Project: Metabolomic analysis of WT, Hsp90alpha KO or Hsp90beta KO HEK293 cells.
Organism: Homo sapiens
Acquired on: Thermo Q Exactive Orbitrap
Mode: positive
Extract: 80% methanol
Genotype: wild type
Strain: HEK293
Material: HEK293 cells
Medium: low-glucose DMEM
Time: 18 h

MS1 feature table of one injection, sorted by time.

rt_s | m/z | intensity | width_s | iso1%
700 | 101.071 | 1.0e5 | 32 | -
700 | 241.049 | 8.8e4 | 34 | -
700 | 178.071 | 7.9e4 | 13 | -
700 | 219.134 | 7.3e4 | 12 | -
700 | 464.235 | 6.6e4 | 10 | -
700 | 155.081 | 6.4e4 | 11 | -
700 | 332.095 | 6.0e4 | 8 | -
700 | 333.176 | 5.7e4 | 7 | -
700 | 249.054 | 5.1e4 | 8 | -
700 | 366.070 | 4.2e4 | 9 | -
700 | 160.097 | 4.2e4 | 7 | -
700 | 142.050 | 3.9e4 | 14 | -
700 | 263.061 | 3.4e4 | 7 | -
701 | 171.113 | 2.8e5 | 57 | -
701 | 146.980 | 8.3e4 | 21 | -
701 | 158.081 | 7.8e4 | 18 | -
701 | 210.062 | 7.5e4 | 11 | -
701 | 89.107 | 6.2e4 | 18 | -
701 | 151.086 | 5.9e4 | 24 | -
701 | 261.155 | 4.6e4 | 10 | -
701 | 169.133 | 4.5e4 | 13 | -
701 | 247.140 | 4.1e4 | 6 | -
701 | 211.096 | 3.3e4 | 17 | -
702 | 292.102 | 3.3e5 | 12 | 12
702 | 261.051 | 1.7e5 | 10 | -
702 | 428.122 | 1.4e5 | 7 | -
702 | 338.115 | 1.4e5 | 8 | -
702 | 390.198 | 1.2e5 | 11 | -
702 | 295.150 | 1.0e5 | 20 | -
702 | 94.052 | 5.3e4 | 77 | -
702 | 546.153 | 4.4e4 | 6 | -
702 | 205.118 | 4.0e4 | 6 | -
702 | 237.196 | 3.5e4 | 17 | -
702 | 182.032 | 2.9e4 | 6 | -
704 | 262.139 | 3.6e5 | 11 | 13
704 | 260.053 | 3.2e5 | 11 | -
704 | 235.092 | 2.6e5 | 16 | -
704 | 315.129 | 2.3e5 | 13 | -
704 | 530.158 | 1.3e5 | 8 | -
704 | 524.131 | 1.3e5 | 8 | -
704 | 261.030 | 1.0e5 | 8 | -
704 | 282.035 | 6.5e4 | 6 | -
704 | 126.066 | 6.4e4 | 18 | -
704 | 191.128 | 6.2e4 | 23 | -
704 | 166.053 | 5.9e4 | 13 | -
704 | 381.078 | 5.7e4 | 7 | -
704 | 199.169 | 5.6e4 | 23 | -
704 | 445.205 | 5.5e4 | 5 | -
704 | 158.117 | 5.3e4 | 23 | -
704 | 152.037 | 5.1e4 | 10 | -
704 | 485.154 | 4.9e4 | 7 | -
704 | 467.124 | 4.6e4 | 6 | -
704 | 248.067 | 4.5e4 | 8 | -
704 | 452.132 | 4.4e4 | 7 | -
704 | 319.124 | 4.2e4 | 8 | -
704 | 119.090 | 4.1e4 | 364 | -
704 | 149.082 | 3.9e4 | 11 | -
705 | 406.140 | 2.6e5 | 10 | -
705 | 142.026 | 1.7e5 | 20 | -
705 | 434.162 | 1.1e5 | 7 | -
705 | 478.170 | 8.7e4 | 21 | -
705 | 461.136 | 6.7e4 | 6 | -
705 | 482.119 | 5.9e4 | 6 | -
705 | 364.093 | 5.2e4 | 5 | -
705 | 541.108 | 4.9e4 | 6 | -
705 | 211.055 | 4.6e4 | 8 | -
705 | 157.097 | 3.7e4 | 7 | -
705 | 103.125 | 3.6e4 | 14 | -
705 | 169.097 | 3.2e4 | 6 | -
706 | 258.108 | 1.4e5 | 13 | -
706 | 417.090 | 6.9e4 | 6 | -
706 | 420.056 | 6.5e4 | 12 | -
706 | 278.994 | 5.9e4 | 12 | -
706 | 149.023 | 4.3e4 | 31 | -
706 | 154.473 | 3.8e4 | 7 | -
706 | 89.115 | 3.5e4 | 7 | -
707 | 276.155 | 3.1e5 | 14 | 13
707 | 456.092 | 1.9e5 | 7 | -
707 | 88.021 | 1.5e5 | 10 | -
707 | 140.011 | 9.9e4 | 12 | -
707 | 175.054 | 6.5e4 | 8 | -
707 | 165.113 | 5.9e4 | 12 | -
707 | 168.077 | 5.4e4 | 350 | -
707 | 259.092 | 5.1e4 | 11 | -
707 | 287.146 | 4.6e4 | 10 | -
707 | 156.113 | 4.2e4 | 13 | -
707 | 76.076 | 3.6e4 | 12 | -
707 | 234.133 | 3.5e4 | 16 | -
707 | 93.065 | 3.2e4 | 15 | -
708 | 224.073 | 3.3e5 | 12 | -
708 | 322.016 | 9.2e4 | 12 | -
708 | 450.105 | 7.9e4 | 8 | -
708 | 409.048 | 6.8e4 | 6 | -
708 | 420.094 | 5.4e4 | 5 | -
708 | 609.133 | 5.4e4 | 5 | -
708 | 179.064 | 4.7e4 | 21 | -
708 | 152.082 | 4.5e4 | 16 | -
708 | 187.107 | 4.0e4 | 19 | -
708 | 560.078 | 4.0e4 | 7 | -
708 | 202.107 | 3.5e4 | 10 | -
708 | 172.096 | 3.4e4 | 15 | -
708 | 146.154 | 3.4e4 | 13 | -
710 | 173.021 | 3.8e5 | 12 | -
710 | 445.060 | 3.3e5 | 18 | -
710 | 187.071 | 2.4e5 | 13 | -
710 | 320.020 | 2.2e5 | 13 | -
710 | 223.065 | 2.2e5 | 11 | -
710 | 730.162 | 1.1e5 | 7 | -
710 | 437.120 | 7.7e4 | 6 | -
710 | 342.188 | 7.3e4 | 7 | -
710 | 193.057 | 5.7e4 | 7 | -
710 | 175.776 | 5.4e4 | 5 | -
710 | 164.143 | 5.1e4 | 14 | -
710 | 228.098 | 5.0e4 | 8 | -
710 | 536.165 | 4.7e4 | 17 | -
710 | 140.107 | 4.4e4 | 8 | -
711 | 242.077 | 2.6e5 | 12 | -
711 | 309.165 | 2.2e5 | 37 | -
711 | 656.096 | 2.0e5 | 15 | -
711 | 255.064 | 1.6e5 | 13 | -
711 | 750.663 | 1.5e5 | 6 | -
711 | 387.066 | 1.3e5 | 13 | -
711 | 359.096 | 1.3e5 | 15 | -
711 | 206.077 | 1.2e5 | 45 | -
711 | 206.085 | 5.9e4 | 12 | -
711 | 511.180 | 4.4e4 | 13 | -
711 | 260.812 | 4.0e4 | 5 | -
712 | 856.181 | 3.1e5 | 8 | 34
712 | 867.131 | 1.1e5 | 10 | -
712 | 756.140 | 1.0e5 | 7 | -
712 | 174.160 | 1.0e5 | 368 | -
712 | 404.235 | 9.8e4 | 33 | -
712 | 320.075 | 7.1e4 | 14 | -
712 | 167.081 | 6.5e4 | 24 | -
712 | 178.053 | 4.9e4 | 7 | -
712 | 650.104 | 4.7e4 | 7 | -
713 | 850.666 | 2.6e5 | 9 | -
713 | 639.630 | 1.3e5 | 6 | 45
713 | 261.119 | 1.2e5 | 13 | -
713 | 214.090 | 1.1e5 | 21 | -
713 | 297.175 | 7.0e4 | 7 | -
713 | 267.097 | 6.3e4 | 6 | -
713 | 202.143 | 5.3e4 | 8 | -
714 | 745.147 | 2.5e5 | 9 | 65
714 | 325.102 | 2.4e5 | 13 | -
714 | 956.184 | 1.7e5 | 9 | 80
714 | 851.166 | 1.3e5 | 8 | -
714 | 223.091 | 1.3e5 | 13 | -
714 | 606.144 | 1.0e5 | 14 | -
714 | 246.909 | 9.5e4 | 18 | -
714 | 165.006 | 8.9e4 | 19 | -
714 | 367.077 | 7.8e4 | 12 | -
714 | 127.050 | 6.4e4 | 7 | -
714 | 856.140 | 5.6e4 | 11 | -
714 | 93.903 | 3.2e4 | 6 | -
714 | 275.051 | 3.1e4 | 17 | -
716 | 212.060 | 2.7e5 | 14 | -
716 | 739.632 | 2.0e5 | 8 | 59
716 | 123.979 | 1.9e5 | 12 | -
716 | 202.071 | 1.4e5 | 25 | -
716 | 475.075 | 1.3e5 | 21 | -
716 | 133.074 | 8.2e4 | 8 | -
716 | 559.106 | 7.3e4 | 5 | -
716 | 99.408 | 7.0e4 | 6 | -
716 | 140.082 | 6.2e4 | 6 | -
716 | 687.199 | 6.2e4 | 13 | -
716 | 686.111 | 3.3e4 | 8 | -
717 | 257.042 | 2.3e5 | 13 | -
717 | 194.085 | 1.5e5 | 23 | -
717 | 845.651 | 1.4e5 | 9 | -
717 | 167.045 | 1.2e5 | 8 | -
717 | 416.117 | 1.1e5 | 13 | -
717 | 170.096 | 8.0e4 | 8 | -
717 | 98.000 | 7.7e4 | 8 | -
717 | 152.021 | 7.3e4 | 8 | -
717 | 99.406 | 7.0e4 | 8 | -
717 | 122.823 | 6.6e4 | 7 | -
717 | 468.120 | 6.3e4 | 8 | -
717 | 74.587 | 4.7e4 | 12 | -
717 | 285.131 | 3.4e4 | 9 | -
717 | 163.129 | 3.4e4 | 6 | -
717 | 390.348 | 3.3e4 | 13 | -
717 | 404.087 | 3.1e4 | 11 | -
718 | 950.667 | 2.8e5 | 9 | -
718 | 216.014 | 2.2e5 | 30 | -
718 | 122.995 | 2.1e5 | 12 | -
718 | 70.456 | 1.8e5 | 12 | -
718 | 536.079 | 1.7e5 | 12 | -
718 | 327.049 | 1.6e5 | 12 | -
718 | 184.048 | 1.5e5 | 14 | -
718 | 951.168 | 1.4e5 | 7 | -
718 | 541.095 | 1.1e5 | 11 | -
718 | 953.147 | 1.0e5 | 6 | 60
718 | 851.667 | 8.0e4 | 8 | -
718 | 750.624 | 8.0e4 | 7 | -
718 | 961.657 | 7.5e4 | 8 | -
718 | 70.455 | 7.2e4 | 11 | -
718 | 478.158 | 6.0e4 | 11 | -
718 | 228.232 | 5.8e4 | 37 | -
718 | 136.048 | 3.5e4 | 14 | -
719 | 176.055 | 3.4e5 | 21 | -
719 | 327.008 | 2.1e5 | 377 | -
719 | 271.116 | 1.8e5 | 13 | -
719 | 405.068 | 1.5e5 | 14 | -
719 | 202.180 | 1.3e5 | 369 | -
719 | 193.143 | 9.3e4 | 365 | -
719 | 847.628 | 8.9e4 | 8 | -
719 | 458.153 | 7.3e4 | 15 | -
719 | 153.066 | 6.8e4 | 9 | -
719 | 125.090 | 6.2e4 | 139 | -
719 | 538.085 | 5.9e4 | 7 | -
720 | 184.066 | 2.5e5 | 9 | -
720 | 328.052 | 1.4e5 | 12 | -
720 | 86.060 | 1.2e5 | 369 | -
720 | 260.114 | 9.4e4 | 356 | -
720 | 313.163 | 9.3e4 | 13 | -
720 | 347.086 | 8.8e4 | 13 | -
720 | 342.069 | 8.3e4 | 14 | -
720 | 510.027 | 3.1e4 | 13 | -
722 | 644.088 | 2.6e5 | 17 | -
722 | 615.153 | 1.8e5 | 17 | -
722 | 213.098 | 1.5e5 | 19 | -
722 | 855.123 | 1.1e5 | 13 | -
722 | 99.410 | 6.7e4 | 9 | -
722 | 82.048 | 6.3e4 | 9 | -
722 | 423.040 | 5.7e4 | 21 | -
722 | 473.139 | 5.6e4 | 8 | -
722 | 79.352 | 5.2e4 | 11 | -
722 | 239.031 | 4.7e4 | 11 | -
722 | 212.090 | 4.0e4 | 14 | -
722 | 71.007 | 3.4e4 | 11 | -
723 | 205.155 | 1.6e5 | 13 | -
723 | 280.102 | 8.9e4 | 36 | -
723 | 326.046 | 6.7e4 | 11 | -
723 | 329.056 | 6.3e4 | 8 | -
723 | 172.169 | 6.0e4 | 30 | -
723 | 620.171 | 5.1e4 | 12 | -
723 | 747.114 | 4.8e4 | 13 | -
723 | 198.037 | 4.6e4 | 17 | -
723 | 634.142 | 3.6e4 | 11 | -
723 | 826.148 | 3.0e4 | 8 | -
724 | 824.140 | 1.5e5 | 11 | -
724 | 175.144 | 1.2e5 | 13 | -
724 | 126.066 | 6.6e4 | 337 | -
724 | 83.061 | 6.5e4 | 6 | -
724 | 156.113 | 4.8e4 | 335 | -
724 | 150.091 | 4.4e4 | 8 | -
724 | 331.063 | 4.1e4 | 14 | -
724 | 390.144 | 3.6e4 | 13 | -
724 | 302.117 | 3.4e4 | 8 | -
725 | 636.151 | 8.7e4 | 14 | -
725 | 288.138 | 6.8e4 | 24 | -
725 | 621.131 | 5.9e4 | 14 | -
725 | 244.093 | 5.0e4 | 10 | -
725 | 263.107 | 4.5e4 | 21 | -
725 | 827.149 | 4.5e4 | 11 | -
725 | 144.102 | 4.3e4 | 20 | -
726 | 611.098 | 3.4e5 | 16 | 47
726 | 415.122 | 3.1e5 | 8 | -
726 | 631.135 | 2.3e5 | 13 | 23
726 | 825.143 | 1.4e5 | 10 | -
726 | 628.124 | 1.2e5 | 12 | 41
726 | 618.122 | 7.8e4 | 17 | -
726 | 618.164 | 7.7e4 | 10 | -
726 | 288.064 | 6.3e4 | 5 | -
726 | 421.142 | 6.1e4 | 8 | -
726 | 199.180 | 5.1e4 | 28 | -
726 | 386.130 | 4.9e4 | 14 | -
726 | 94.065 | 4.4e4 | 362 | -
726 | 155.118 | 4.0e4 | 18 | -
726 | 126.128 | 3.9e4 | 329 | -
728 | 630.131 | 2.8e5 | 14 | -
728 | 293.098 | 2.6e5 | 8 | -
728 | 247.093 | 1.7e5 | 7 | -
728 | 642.082 | 9.5e4 | 17 | -
728 | 251.185 | 6.2e4 | 361 | -
728 | 645.091 | 5.9e4 | 10 | -
728 | 546.109 | 5.5e4 | 10 | -
728 | 616.157 | 5.2e4 | 13 | -
728 | 305.172 | 4.6e4 | 101 | -
728 | 124.059 | 4.2e4 | 331 | -
728 | 408.107 | 3.4e4 | 7 | -
729 | 619.125 | 2.8e5 | 17 | 18
729 | 252.064 | 1.6e5 | 10 | -
729 | 616.045 | 1.3e5 | 14 | -
729 | 855.065 | 1.2e5 | 7 | -
729 | 830.158 | 1.1e5 | 12 | -
729 | 484.276 | 1.1e5 | 15 | -
729 | 526.013 | 9.8e4 | 7 | -
729 | 332.001 | 9.3e4 | 14 | -
729 | 204.095 | 8.7e4 | 11 | -
729 | 158.045 | 7.0e4 | 13 | -
729 | 311.116 | 6.5e4 | 10 | -
729 | 650.103 | 6.0e4 | 7 | -
729 | 367.116 | 5.3e4 | 14 | -
729 | 621.062 | 5.2e4 | 7 | -
729 | 152.082 | 4.8e4 | 328 | -
729 | 247.166 | 4.4e4 | 105 | -
729 | 203.048 | 4.3e4 | 12 | -
730 | 385.127 | 2.9e5 | 16 | -
730 | 450.018 | 1.7e5 | 27 | -
730 | 711.081 | 1.5e5 | 11 | -
730 | 712.085 | 1.2e5 | 12 | -
730 | 373.136 | 1.1e5 | 16 | -
730 | 310.020 | 1.1e5 | 12 | -
730 | 410.026 | 6.8e4 | 14 | -
730 | 220.473 | 6.2e4 | 10 | -
730 | 250.093 | 4.7e4 | 6 | -
730 | 499.116 | 4.3e4 | 14 | -
730 | 225.079 | 4.2e4 | 13 | -
730 | 232.118 | 3.7e4 | 53 | -
731 | 207.097 | 3.5e5 | 12 | -
731 | 422.035 | 3.2e5 | 20 | -
731 | 209.103 | 3.2e5 | 13 | -
731 | 150.086 | 2.6e5 | 12 | -
731 | 405.009 | 2.0e5 | 17 | -
731 | 174.086 | 1.5e5 | 12 | -
731 | 189.086 | 1.0e5 | 13 | -
731 | 191.093 | 8.7e4 | 12 | -
731 | 513.099 | 7.6e4 | 12 | -
731 | 717.102 | 6.0e4 | 11 | -
731 | 140.070 | 5.5e4 | 23 | -
731 | 150.055 | 4.4e4 | 56 | -
731 | 402.102 | 4.3e4 | 8 | -
731 | 145.078 | 3.8e4 | 7 | -
731 | 162.112 | 3.5e4 | 38 | -
732 | 146.980 | 1.3e5 | 63 | -
732 | 194.103 | 1.1e5 | 14 | -
732 | 502.126 | 7.9e4 | 14 | -
732 | 164.055 | 7.7e4 | 27 | -
732 | 131.081 | 6.9e4 | 331 | -
732 | 185.092 | 6.8e4 | 52 | -
732 | 635.087 | 3.8e4 | 18 | -
732 | 176.092 | 3.6e4 | 11 | -
732 | 664.115 | 3.5e4 | 11 | -
733 | 221.077 | 3.3e5 | 14 | 11
733 | 233.042 | 2.3e5 | 14 | -
733 | 630.070 | 1.6e5 | 16 | 24
733 | 427.053 | 9.2e4 | 23 | -
733 | 137.046 | 8.9e4 | 69 | -
733 | 430.861 | 8.5e4 | 53 | -
733 | 292.102 | 6.8e4 | 22 | -
733 | 124.076 | 6.7e4 | 358 | -
733 | 226.102 | 5.2e4 | 24 | -
733 | 188.128 | 4.8e4 | 365 | -
733 | 274.092 | 4.5e4 | 14 | -
733 | 238.059 | 4.0e4 | 10 | -
733 | 238.092 | 3.8e4 | 38 | -
733 | 130.164 | 3.6e4 | 25 | -
733 | 758.221 | 3.3e4 | 11 | -
733 | 117.066 | 3.3e4 | 127 | -
733 | 202.144 | 3.3e4 | 208 | -
733 | 190.089 | 3.0e4 | 10 | -
735 | 529.919 | 1.4e5 | 25 | -
735 | 208.100 | 1.1e5 | 11 | -
735 | 341.003 | 8.8e4 | 22 | -
735 | 127.039 | 7.2e4 | 16 | -
735 | 354.071 | 6.5e4 | 17 | -
735 | 322.992 | 6.5e4 | 21 | -
735 | 173.056 | 5.7e4 | 16 | -
735 | 114.055 | 5.2e4 | 370 | -
735 | 449.953 | 4.8e4 | 29 | -
735 | 98.060 | 4.5e4 | 32 | -
735 | 329.159 | 3.4e4 | 26 | -
735 | 567.969 | 3.2e4 | 16 | -
735 | 710.078 | 3.1e4 | 7 | -
735 | 424.042 | 3.0e4 | 14 | -
736 | 144.982 | 2.9e5 | 61 | -
736 | 394.127 | 2.7e5 | 16 | 16
736 | 294.938 | 1.7e5 | 25 | -
736 | 469.105 | 5.8e4 | 17 | -
736 | 184.065 | 5.5e4 | 22 | -
736 | 236.043 | 5.3e4 | 22 | -
736 | 638.927 | 4.9e4 | 21 | -
736 | 316.961 | 4.2e4 | 37 | -
736 | 141.102 | 3.8e4 | 324 | -
736 | 205.118 | 3.1e4 | 8 | -
736 | 730.010 | 3.1e4 | 7 | -
737 | 507.918 | 1.8e5 | 27 | -
737 | 245.056 | 1.1e5 | 55 | -
737 | 124.039 | 6.9e4 | 331 | -
737 | 322.070 | 5.1e4 | 34 | -
737 | 88.039 | 3.4e4 | 19 | -
737 | 135.048 | 3.2e4 | 11 | -
737 | 211.097 | 3.1e4 | 16 | -
738 | 98.984 | 3.3e5 | 24 | -
738 | 409.941 | 1.6e5 | 24 | -
738 | 490.891 | 1.0e5 | 25 | -
738 | 588.868 | 8.6e4 | 23 | -
738 | 801.848 | 7.6e4 | 21 | -
738 | 373.911 | 5.8e4 | 55 | -
738 | 684.255 | 5.3e4 | 20 | -
738 | 311.101 | 4.7e4 | 19 | -
738 | 353.086 | 4.6e4 | 34 | -
738 | 745.911 | 3.2e4 | 14 | -
739 | 116.011 | 2.7e5 | 27 | -
739 | 170.012 | 2.0e5 | 13 | -
739 | 392.914 | 1.8e5 | 25 | -
739 | 311.964 | 1.6e5 | 24 | -
739 | 605.895 | 1.3e5 | 23 | -
